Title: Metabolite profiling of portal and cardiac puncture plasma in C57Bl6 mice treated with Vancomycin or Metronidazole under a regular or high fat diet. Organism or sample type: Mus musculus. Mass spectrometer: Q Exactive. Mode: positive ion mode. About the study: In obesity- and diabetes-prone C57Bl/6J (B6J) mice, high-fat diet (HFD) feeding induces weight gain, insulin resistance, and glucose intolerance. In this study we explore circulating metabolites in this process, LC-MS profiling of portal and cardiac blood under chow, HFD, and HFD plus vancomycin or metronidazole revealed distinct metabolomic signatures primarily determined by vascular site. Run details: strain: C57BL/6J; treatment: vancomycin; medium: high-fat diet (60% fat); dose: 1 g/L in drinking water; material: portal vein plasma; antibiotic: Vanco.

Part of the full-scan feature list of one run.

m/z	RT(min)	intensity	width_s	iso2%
634.536	1.55	5.5e5	5	-
630.188	1.55	4.4e5	4	-
516.424	1.55	4.0e5	5	-
76.733	1.55	2.7e5	6	-
610.535	1.55	2.3e5	4	-
682.357	1.56	6.6e5	5	-
628.190	1.56	1.0e6	4	-
667.617	1.56	3.7e5	8	-
631.188	1.57	1.8e5	3	-
371.098	1.57	1.4e6	4	19
554.172	1.57	1.1e6	4	29
488.392	1.57	2.9e5	6	-
72.700	1.57	1.9e5	4	-
447.344	1.58	2.5e6	4	5
419.313	1.58	1.0e6	3	-
371.313	1.58	4.1e5	5	-
72.701	1.58	3.3e5	4	-
423.344	1.58	2.9e5	5	-
683.360	1.58	2.5e5	5	-
576.328	1.58	2.2e5	4	-
688.493	1.58	1.8e5	3	-
531.271	1.58	1.6e6	4	8
548.298	1.58	1.4e6	4	7
391.281	1.58	1.3e6	4	-
223.062	1.58	7.2e5	5	-
363.250	1.58	6.9e5	4	-
475.376	1.58	3.6e5	4	-
445.117	1.58	3.4e5	5	21
393.203	1.58	2.5e5	4	-
473.315	1.58	1.7e5	4	-
377.226	1.59	3.8e5	4	-
202.016	1.59	4.3e5	3	-
297.080	1.59	4.0e5	4	-
745.511	1.59	3.3e5	4	-
461.396	1.59	2.5e5	5	-
248.021	1.59	2.4e5	3	-
464.128	1.59	2.1e5	3	-
463.128	1.60	4.2e5	4	-
758.498	1.60	2.0e5	4	-
364.254	1.60	2.0e5	4	-
480.154	1.60	2.0e5	4	34
572.412	1.60	2.3e5	4	-
190.070	1.60	1.7e5	4	-
788.280	1.60	1.7e5	4	-
420.329	1.61	6.8e5	4	-
546.399	1.61	2.1e5	4	-
405.370	1.61	2.1e5	4	-
403.230	1.61	5.1e5	4	-
559.399	1.61	3.8e5	4	-
416.307	1.61	3.1e5	2	-
474.376	1.61	2.9e5	4	-
353.118	1.61	2.3e5	4	-
460.360	1.61	4.3e5	4	-
446.345	1.61	3.9e5	4	-
746.498	1.61	3.3e5	4	-
732.483	1.61	3.0e5	5	-
429.320	1.61	2.4e5	4	-
535.321	1.61	1.8e5	3	-
407.349	1.61	1.7e5	5	-
723.423	1.62	2.1e5	3	-
718.467	1.62	2.5e6	4	9
432.329	1.62	2.1e6	4	5
415.303	1.62	1.7e6	4	-
558.396	1.62	1.1e6	4	-
544.382	1.62	9.1e5	4	-
590.386	1.62	5.7e5	4	-
204.086	1.62	4.7e5	6	-
397.292	1.62	3.5e5	4	-
251.045	1.62	3.0e5	3	-
444.329	1.62	2.4e5	3	-
730.467	1.62	2.2e5	4	-
477.391	1.62	1.9e5	5	-
345.254	1.62	1.8e5	3	-
437.285	1.62	1.8e5	3	-
220.135	1.62	1.7e5	2	-
182.080	1.63	1.5e6	3	-
430.313	1.63	1.4e6	3	-
506.236	1.63	1.4e6	3	6
516.350	1.63	1.3e6	4	-
404.298	1.63	1.1e6	3	-
149.023	1.63	1.1e6	6	-
172.114	1.63	1.0e6	5	-
279.157	1.63	1.0e6	3	-
518.367	1.63	8.6e5	5	-
704.452	1.63	8.0e5	4	10
556.271	1.63	6.8e5	3	-
150.054	1.63	6.1e5	3	-
413.287	1.63	6.0e5	4	-
418.314	1.63	4.6e5	3	-
279.230	1.63	4.5e5	8	-
512.283	1.63	4.3e5	2	-
337.141	1.63	4.2e5	3	-
401.287	1.63	3.3e5	4	-
668.250	1.63	3.2e5	3	-
205.085	1.63	3.2e5	3	-
431.349	1.63	3.1e5	4	-
618.416	1.63	2.8e5	4	-
458.344	1.63	2.7e5	3	-
518.402	1.63	2.7e5	4	-
313.141	1.63	2.2e5	3	-
